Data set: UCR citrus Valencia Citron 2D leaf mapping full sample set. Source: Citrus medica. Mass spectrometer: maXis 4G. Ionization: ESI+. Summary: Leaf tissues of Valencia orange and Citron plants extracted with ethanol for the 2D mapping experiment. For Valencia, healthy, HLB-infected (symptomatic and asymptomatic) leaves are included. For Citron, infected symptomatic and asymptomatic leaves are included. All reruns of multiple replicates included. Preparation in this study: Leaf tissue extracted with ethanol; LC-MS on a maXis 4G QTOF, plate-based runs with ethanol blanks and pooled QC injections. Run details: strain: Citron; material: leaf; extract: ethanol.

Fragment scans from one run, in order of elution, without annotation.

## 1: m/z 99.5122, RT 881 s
78.998 ... 7 / 88.005 ... 36 / 89.004 ... 13 / 92.946 ... 3 / 97.009 ... 100 /
98.008 ... 17

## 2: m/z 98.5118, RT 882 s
77.999 ... 15 / 78.996 ... 4 / 79.021 ... 4 / 87.005 ... 100 / 87.082 ... 4 /
88.004 ... 13 / 88.019 ... 7 / 90.944 ... 3 / 92.950 ... 6 / 96.009 ... 64 /
97.009 ... 66

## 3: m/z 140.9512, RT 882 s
83.934 ... 7 / 90.945 ... 14 / 96.975 ... 7 / 97.977 ... 5 / 98.975 ... 13 /
99.949 ... 3 / 100.890 ... 2 / 102.949 ... 3 / 108.004 ... 2 / 111.968 ... 4 /
113.964 ... 8 / 116.982 ... 4 / 118.966 ... 5 / 121.960 ... 5 / 123.965 ... 4 /
128.952 ... 4 / 130.978 ... 4 / 131.955 ... 6 / 131.975 ... 17 / 132.939 ... 4 /
134.979 ... 5 / 135.000 ... 6 / 140.952 ... 100

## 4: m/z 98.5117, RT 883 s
78.000 ... 10 / 86.006 ... 7 / 87.004 ... 100 / 88.004 ... 9 / 89.019 ... 3 /
95.011 ... 5 / 96.009 ... 99 / 97.008 ... 20

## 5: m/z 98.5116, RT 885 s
77.984 ... 3 / 86.005 ... 6 / 87.004 ... 79 / 88.005 ... 6 / 96.009 ... 100 /
97.009 ... 21

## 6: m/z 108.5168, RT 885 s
81.962 ... 3 / 86.006 ... 9 / 87.004 ... 100 / 88.022 ... 3 / 90.946 ... 4 /
95.006 ... 4 / 95.063 ... 5 / 96.009 ... 53 / 99.015 ... 3 / 105.013 ... 14 /
106.016 ... 3 / 106.035 ... 3

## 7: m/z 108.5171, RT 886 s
77.001 ... 3 / 77.999 ... 5 / 83.093 ... 4 / 86.005 ... 13 / 87.003 ... 100 /
87.063 ... 4 / 90.943 ... 4 / 95.010 ... 6 / 96.008 ... 70 / 98.016 ... 7 /
99.013 ... 6 / 99.947 ... 5 / 105.014 ... 8

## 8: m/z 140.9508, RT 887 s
81.925 ... 6 / 83.926 ... 5 / 89.939 ... 6 / 90.946 ... 9 / 97.025 ... 6 /
98.892 ... 3 / 98.972 ... 19 / 100.942 ... 3 / 107.951 ... 4 / 108.010 ... 4 /
112.949 ... 5 / 114.953 ... 4 / 116.987 ... 6 / 118.941 ... 5 / 119.945 ... 3 /
126.934 ... 8 / 126.972 ... 4 / 128.947 ... 13 / 133.975 ... 4 / 134.995 ... 12 /
135.960 ... 4 / 140.950 ... 100

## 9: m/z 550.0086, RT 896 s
95.008 ... 16 / 113.965 ... 12 / 133.968 ... 17 / 151.978 ... 29 / 229.960 ... 12 /
246.913 ... 11 / 247.939 ... 16 / 319.909 ... 11 / 324.869 ... 12 / 339.929 ... 13 /
342.919 ... 13 / 345.290 ... 12 / 442.019 ... 11 / 450.111 ... 12 / 462.118 ... 13 /
469.765 ... 11 / 492.200 ... 13 / 505.219 ... 13 / 522.022 ... 12 / 524.040 ... 19 /
525.992 ... 34 / 526.986 ... 100 / 527.505 ... 16 / 528.008 ... 13 / 528.479 ... 12 /
537.002 ... 12 / 539.501 ... 12 / 545.955 ... 12

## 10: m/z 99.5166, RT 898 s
78.000 ... 7 / 86.007 ... 5 / 87.004 ... 100 / 88.007 ... 15 / 90.947 ... 15 /
95.012 ... 4 / 96.009 ... 61 / 97.010 ... 13

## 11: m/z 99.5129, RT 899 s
77.999 ... 10 / 86.006 ... 4 / 87.005 ... 100 / 88.002 ... 6 / 89.003 ... 5 /
90.947 ... 6 / 96.009 ... 38 / 97.011 ... 13 / 98.010 ... 4

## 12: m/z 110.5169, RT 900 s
77.998 ... 16 / 81.940 ... 4 / 87.005 ... 100 / 88.006 ... 7 / 89.002 ... 4 /
89.940 ... 4 / 96.009 ... 52 / 97.010 ... 8 / 97.952 ... 4 / 99.948 ... 12 /
100.944 ... 4 / 105.017 ... 5 / 106.012 ... 12 / 107.013 ... 8

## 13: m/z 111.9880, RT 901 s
78.000 ... 12 / 87.005 ... 100 / 88.005 ... 12 / 90.947 ... 19 / 96.010 ... 43 /
97.011 ... 21 / 98.009 ... 7 / 99.013 ... 6 / 99.948 ... 11 / 100.945 ... 6 /
106.015 ... 5
